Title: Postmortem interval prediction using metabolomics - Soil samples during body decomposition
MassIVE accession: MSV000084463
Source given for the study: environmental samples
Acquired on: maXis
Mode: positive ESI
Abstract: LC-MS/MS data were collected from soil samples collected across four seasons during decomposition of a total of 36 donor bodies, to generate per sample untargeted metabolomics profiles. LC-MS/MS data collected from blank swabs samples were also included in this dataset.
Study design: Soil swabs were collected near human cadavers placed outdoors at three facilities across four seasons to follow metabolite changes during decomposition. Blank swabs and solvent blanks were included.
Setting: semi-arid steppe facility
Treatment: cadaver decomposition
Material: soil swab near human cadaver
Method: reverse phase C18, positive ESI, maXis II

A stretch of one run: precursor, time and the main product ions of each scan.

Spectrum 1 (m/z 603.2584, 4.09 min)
365.1340 100
261.1068 34
366.1351 22
276.1495 5
262.1041 3
367.1491 3
367.1981 3
365.1896 3
363.1824 2
263.1249 2
601.3721 2

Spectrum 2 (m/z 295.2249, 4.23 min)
293.2140 100
277.2140 84
179.1390 61
277.1203 61
277.1792 57
231.1783 53
293.1417 52
275.1975 43
210.1474 43
273.1680 42
276.1963 39
121.1020 38
190.0711 37
195.1412 37

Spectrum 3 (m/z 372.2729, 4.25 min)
186.1480 100
187.1538 30
353.1610 29
352.2136 24
370.2639 22
370.1942 18
352.2838 17
228.1097 17
149.0570 15
251.1747 15
193.0901 14
354.3048 14
184.1788 14
244.1547 14

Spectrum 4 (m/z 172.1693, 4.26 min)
172.1725 100
143.8925 7
83.0744 6
105.0438 5
169.1557 3

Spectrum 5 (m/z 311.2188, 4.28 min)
293.2123 100
275.1923 76
291.1969 64
309.1880 52
311.2164 51
309.2535 50
293.1551 47
266.2069 40
293.1346 34
275.1546 33
165.1270 32
189.1171 32
142.1406 28
123.0885 27

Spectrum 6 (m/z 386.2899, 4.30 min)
200.1619 100
386.2930 78
384.2776 28
384.3143 23
349.1978 18
201.1685 16
154.1202 14
366.2821 13
307.1949 12
198.1512 11
242.2143 11
259.1593 10
340.1591 10
282.1580 10

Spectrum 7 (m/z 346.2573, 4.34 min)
184.1683 100
141.1237 42
164.0755 32
107.0843 22
163.0732 21
172.0944 19
185.1681 16
311.1876 16
328.2396 15
291.1882 14
182.1195 14
193.1211 13
250.1594 13
327.1834 13

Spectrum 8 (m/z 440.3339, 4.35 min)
440.3354 100
438.3068 10
312.2179 9
172.1314 8
254.2011 5
158.1187 4
233.0703 4
144.1028 4
406.2171 4
267.2301 3
128.1443 3
421.2995 3
438.2457 3
126.0900 3

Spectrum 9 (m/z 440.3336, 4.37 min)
440.3342 100
438.3060 12
254.2027 9
312.2177 5
144.0976 4
255.2471 4
233.0750 3
421.2389 3
313.2056 3
153.1290 3
128.1400 3
154.1217 2
291.1144 2
177.1187 2

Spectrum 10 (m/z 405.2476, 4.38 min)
405.2478 100
137.0457 34
387.2425 29
114.0635 16
403.1726 15
274.2180 13
388.2864 12
403.2289 12
388.2377 11
163.1134 10
125.0331 9
292.2232 9
295.2223 9
385.1491 8

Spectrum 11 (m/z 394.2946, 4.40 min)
394.2940 100
392.2905 19
377.2415 10
100.0698 9
377.2064 9
189.1166 8
392.2079 8
160.1119 7
153.0907 7
339.1923 7
200.2048 7
210.1052 7
234.0753 6
287.1516 6

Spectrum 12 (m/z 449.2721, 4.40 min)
449.2742 100
278.1408 40
137.0470 39
447.2371 37
447.2764 34
295.2195 25
433.2458 22
171.1037 20
293.2192 19
164.1139 18
414.2494 18
431.2459 18
275.2007 17
204.0220 17

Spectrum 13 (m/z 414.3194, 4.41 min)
414.3185 100
228.1927 72
229.1990 12
302.2297 12
412.2910 9
130.1221 7
210.1826 6
412.3388 5
286.1778 5
286.1985 5
189.1068 5
195.1376 4
200.1575 4
398.3210 4

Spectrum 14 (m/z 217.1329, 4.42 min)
217.1338 100
147.0603 26
147.0218 12
161.0092 8
214.0366 8
198.1223 7
177.0916 6
174.0752 6
141.0993 6
188.1639 4
201.0428 4
176.9535 4
148.0547 3
167.0597 3

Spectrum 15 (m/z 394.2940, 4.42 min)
394.2937 100
392.2261 8
392.2781 7
295.1675 4
293.1887 4
392.3199 4
349.1996 4
220.1717 4
107.0844 4
378.3010 3
281.1878 3
277.2039 3
100.0779 3
377.2412 3

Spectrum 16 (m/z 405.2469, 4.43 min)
405.2471 100
137.0465 35
387.2329 32
388.2490 12
295.2206 12
388.2208 7
114.0640 7
403.2129 7
274.1987 7
189.1035 6
403.2608 5
274.2316 5
229.1426 5
119.0345 5

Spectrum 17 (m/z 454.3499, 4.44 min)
454.3523 100
452.3326 19
452.2604 13
196.2114 8
236.1809 8
184.1339 7
439.2526 7
128.1411 7
335.2117 7
124.0410 6
344.2424 6
437.2863 6
137.0490 5
246.0628 5

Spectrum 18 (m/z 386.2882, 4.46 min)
230.1371 100
386.2874 43
184.1305 14
212.1214 11
231.1372 9
384.2894 6
123.0806 6
200.1730 6
277.2114 4
90.0547 4
166.1289 4
311.2221 4
367.2405 4
277.1920 4

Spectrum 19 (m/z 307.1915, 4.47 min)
307.1902 100
291.1965 20
305.1249 19
289.1918 16
119.0837 16
202.1153 16
248.1875 15
206.1869 15
139.0729 14
123.0586 14
288.1638 14
105.0707 13
289.1006 13
91.0500 13

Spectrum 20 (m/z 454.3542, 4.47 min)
454.3484 100
268.2227 11
269.2299 4
452.2888 4
128.1406 4
158.1181 2
435.2170 2
452.2115 1
452.3418 1
268.1554 1
434.2946 1
248.1238 1
295.2285 1
125.0991 1

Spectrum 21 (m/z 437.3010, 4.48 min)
437.3008 100
435.2534 8
141.0648 8
142.1605 4
419.3013 4
284.1890 3
179.1178 3
420.3061 3
292.2238 2
89.0518 2
252.1725 2
268.1723 2
114.0666 2
435.1932 2

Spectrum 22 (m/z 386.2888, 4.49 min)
230.1353 100
384.3111 51
295.2209 31
384.2619 30
369.2240 26
340.2935 24
367.2083 24
272.2188 22
311.2210 20
370.3135 19
367.2517 19
261.1647 17
168.1687 17
258.1904 16

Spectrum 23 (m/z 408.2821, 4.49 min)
114.0669 100
406.2981 62
295.2262 29
115.0731 13
277.2004 10
333.2035 10
389.2798 9
389.2504 9
293.2315 8
393.2049 8
291.2088 8
388.2840 8
142.1141 8
235.2058 8

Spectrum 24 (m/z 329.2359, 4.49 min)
293.2111 100
172.1330 79
294.2037 70
311.2215 58
291.1941 52
115.0767 37
123.0781 34
277.2123 34
259.1659 32
201.2018 30
207.1412 28
186.1529 28
295.2258 26
200.1905 26

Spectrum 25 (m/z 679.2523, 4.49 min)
365.1348 100
337.1039 57
366.1377 19
351.1959 10
338.1055 10
353.2283 9
349.1999 6
353.1996 5
365.1852 5
366.2015 4
351.1573 4
335.1788 4
352.2138 4
367.1883 4

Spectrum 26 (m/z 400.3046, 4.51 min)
400.3032 100
398.3301 84
244.1484 67
214.2152 59
383.2462 59
286.2324 50
228.1995 45
258.1771 31
398.2477 30
291.1982 22
354.3029 20
277.2125 19
385.2557 17
177.1171 17

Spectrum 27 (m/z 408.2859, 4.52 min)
114.0668 100
406.2516 21
295.2314 20
406.2841 20
406.3144 19
389.2527 18
296.2282 17
389.1982 17
388.2518 15
115.0627 14
118.0910 14
277.2106 14
389.2928 13
406.2043 13

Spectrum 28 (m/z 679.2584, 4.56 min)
365.1331 100
337.1019 44
366.1383 24
338.1059 10
351.2131 10
353.2240 8
365.0363 6
349.1925 5
677.3531 5
367.1500 5
339.1058 4
679.2545 4
676.3678 4
336.1887 4

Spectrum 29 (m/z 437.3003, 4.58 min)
437.3018 100
435.2683 49
293.2126 12
435.2029 12
189.1066 11
150.0600 7
190.1578 7
283.1997 7
404.2131 7
273.1225 7
226.1200 6
402.2727 6
141.0685 6
381.0870 6

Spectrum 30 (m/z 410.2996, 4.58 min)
114.0661 100
410.2981 87
408.2008 20
394.3302 18
295.2122 18
408.2767 12
256.1557 11
293.2095 11
226.2117 10
390.2577 10
279.2063 10
113.0330 9
118.0921 9
408.3117 9

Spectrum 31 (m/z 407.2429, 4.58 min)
407.2405 100
114.0653 57
389.2316 23
405.2225 15
121.0414 13
295.2246 11
391.3292 11
275.1183 10
279.2293 10
314.2585 9
388.2357 8
390.2547 7
139.0441 7
209.1317 7

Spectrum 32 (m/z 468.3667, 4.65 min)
468.3691 100
282.2393 10
172.1345 6
128.1440 5
466.3505 5
279.2281 4
210.2148 3
466.3035 3
142.1490 3
173.1348 3
166.1071 3
466.2788 3
465.2602 3
114.0675 3

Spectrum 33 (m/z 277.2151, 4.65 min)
277.2118 100
179.1440 17
193.1154 14
259.2121 12
259.1804 11
105.0578 10
201.1259 9
168.0339 9
216.1543 8
175.1492 8
241.1807 8
231.1695 8
253.2242 8
107.0805 8

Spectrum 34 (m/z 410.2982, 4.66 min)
410.2997 100
114.0667 58
295.2160 13
408.2682 12
408.2325 10
392.2702 9
392.2480 8
293.2017 7
375.2324 7
391.2467 7
221.1066 7
351.1657 7
275.2068 7
355.7765 7

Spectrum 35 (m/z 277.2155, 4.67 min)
277.2157 100
93.0678 13
109.0972 13
110.1060 12
163.1492 11
135.1104 11
175.1093 11
259.1419 9
133.1023 9
154.0990 9
231.1648 9
259.2121 9
241.1855 8
95.0809 8

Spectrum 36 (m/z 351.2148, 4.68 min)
351.2135 100
349.1964 17
349.3032 15
261.1992 14
349.2649 13
349.1690 10
240.1796 10
332.2503 9
333.1969 9
238.0914 8
291.1999 7
215.1884 7
232.1471 7
282.2038 7

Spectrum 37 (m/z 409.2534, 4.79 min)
409.2579 100
407.2347 12
407.3286 6
311.2229 6
114.0667 5
319.2199 5
407.1953 3
407.2708 3
281.0765 3
295.2274 3
281.1352 3
293.2174 2
363.2050 2
114.1272 2

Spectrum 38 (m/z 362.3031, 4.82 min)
362.3007 100
163.0746 22
274.2207 17
292.2123 17
360.2966 16
292.2318 11
274.1967 10
280.2402 8
164.0762 8
275.1937 7
342.2605 7
360.2069 7
177.0818 7
244.1062 7

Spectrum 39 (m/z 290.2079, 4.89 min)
272.1987 100
271.2280 68
253.2146 56
288.2581 55
217.1847 39
107.0622 34
95.0845 33
271.1952 30
274.1836 30
235.1979 28
184.1422 28
209.1170 27
268.1064 27
257.2147 24

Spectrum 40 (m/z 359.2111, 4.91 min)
163.0759 100
199.1456 26
357.2324 23
277.2011 21
94.0519 20
125.0819 20
357.1958 20
189.1687 19
287.7045 18
162.8895 17
357.2673 17
341.1141 17
175.1026 15
322.1853 15

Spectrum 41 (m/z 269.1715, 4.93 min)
269.1744 100
179.1436 49
177.1268 26
235.1764 23
251.1199 22
95.0388 17
251.1919 17
178.1340 17
91.0462 17
128.1191 17
217.1894 16
167.1468 16
149.1361 15
195.1357 15

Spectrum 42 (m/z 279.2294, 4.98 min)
279.2270 100
261.2234 20
233.2271 17
277.1846 14
167.1150 14
141.1258 12
177.1581 10
109.0907 10
179.1763 10
262.2252 10
165.1280 9
97.1034 9
99.0410 9
207.1397 9

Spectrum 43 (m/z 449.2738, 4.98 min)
449.2693 100
153.0405 64
431.2592 13
447.3061 10
447.2363 9
183.1351 8
311.2156 8
261.2160 6
447.2042 6
170.0758 6
446.2953 6
293.1976 5
251.2395 5
261.1490 5

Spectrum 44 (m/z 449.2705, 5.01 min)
449.2731 100
279.2261 78
153.0373 70
293.2089 54
447.2616 48
447.3386 39
97.1047 32
447.3155 32
446.2857 32
431.2457 31
311.2025 30
238.1724 28
432.2536 28
313.3863 27

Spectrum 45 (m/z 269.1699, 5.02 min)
269.1730 100
251.2047 12
251.1828 8
175.0898 7
252.1588 6
133.1006 6
192.0184 6
105.0319 6
184.0727 6
267.1428 5
249.0683 5
212.2391 5
130.1306 5
147.1127 5

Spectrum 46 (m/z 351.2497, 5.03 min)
349.1975 100
349.2343 55
277.2054 49
333.2098 41
259.2068 39
290.2069 37
291.1991 32
193.0907 30
105.0631 28
99.0771 27
332.2426 27
247.1005 26
97.0649 26
125.0856 24

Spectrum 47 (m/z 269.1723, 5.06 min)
251.1659 100
267.2023 84
235.1984 81
251.1275 80
251.2024 76
222.1841 72
177.1266 71
199.0365 70
250.1831 64
81.9361 58
176.1318 58
224.1510 52
169.0941 51
112.0723 50

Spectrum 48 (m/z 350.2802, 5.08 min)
350.2798 100
335.1830 14
182.1495 13
348.2520 13
348.2886 12
247.1299 12
331.1934 10
332.1971 10
170.1190 9
183.1263 9
175.0915 8
315.2021 8
209.0781 8
276.1358 8

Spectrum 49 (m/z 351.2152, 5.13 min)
351.2182 100
259.2021 27
349.2090 23
151.1099 13
170.1528 13
328.1549 12
173.1265 12
101.0803 11
248.1912 11
349.1477 11
206.1335 11
130.0888 11
143.1134 11
189.1320 11

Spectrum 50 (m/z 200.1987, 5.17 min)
200.2005 100
130.1236 15
181.1513 5
182.1607 3
176.9789 3
164.1567 3
105.0699 3
159.1341 2
163.1437 2
88.0726 2
155.1350 2

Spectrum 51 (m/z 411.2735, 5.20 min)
411.2690 100
409.2383 44
409.2626 36
409.2032 17
392.2675 13
238.1817 12
98.0607 12
347.3345 12
280.2201 11
196.1653 10
300.2016 10
310.1681 10
118.0849 9
171.1050 9

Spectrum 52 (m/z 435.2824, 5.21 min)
435.2822 100
417.2677 25
121.0382 10
418.2845 8
433.2804 5
433.2516 5
433.3327 3
137.0499 3
141.1241 3
419.2640 3
369.1871 2
415.2777 2
123.0781 2
139.1112 2

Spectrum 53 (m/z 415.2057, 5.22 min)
413.2878 100
254.2399 45
119.0910 35
415.2032 22
119.0644 20
399.2426 19
318.1951 18
397.3005 16
258.2160 16
295.2256 16
272.0971 14
189.1195 13
396.3329 13
125.0869 12

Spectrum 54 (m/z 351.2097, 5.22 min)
351.2137 100
349.1928 55
349.2855 24
259.2019 22
333.1861 16
349.1500 16
97.1054 12
161.1167 11
307.1884 9
146.0905 9
133.1129 9
242.1988 8
93.0731 8
148.0406 8

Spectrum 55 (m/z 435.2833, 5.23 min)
435.2831 100
417.2732 29
121.0398 15
418.2804 6
139.0510 4
433.2638 3
141.1247 3
279.2279 2
418.2169 1
277.2081 1
419.2855 1
433.2271 1
399.2581 1
121.0881 1

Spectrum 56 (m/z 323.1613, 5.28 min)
323.1646 100
321.2395 20
176.0829 20
321.0895 16
321.1075 15
161.0603 15
97.1009 12
107.0510 12
306.2420 12
230.1323 11
100.0755 11
162.0648 11
206.1846 11
95.0512 10

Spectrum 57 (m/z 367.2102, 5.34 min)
365.1340 100
365.2283 72
219.1763 9
351.2509 4
349.2247 4
349.1514 4
365.3066 4
211.0809 4
275.2002 4
100.0763 3
321.2654 3
107.0626 3
279.2360 3
307.1028 3

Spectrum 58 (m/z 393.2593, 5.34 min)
393.2623 100
369.1982 14
391.2203 9
283.1443 8
391.3214 8
391.3001 7
238.1204 7
301.2187 7
232.1368 6
186.1069 6
375.2850 6
383.7418 6
139.0574 6
373.2344 6

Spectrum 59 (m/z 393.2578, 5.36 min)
393.2595 100
391.2476 41
391.2169 30
391.2917 14
177.1091 14
376.2109 14
318.1525 13
301.2140 13
358.2384 13
163.1512 12
313.0950 12
369.1899 12
375.2283 12
167.0288 11

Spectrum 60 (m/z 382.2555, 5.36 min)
380.2583 100
382.2553 84
380.2305 67
362.2636 64
193.1167 60
366.2605 50
195.0979 48
365.2287 48
273.1875 45
99.0832 41
179.1467 41
281.1259 41
194.1271 38
319.1609 38
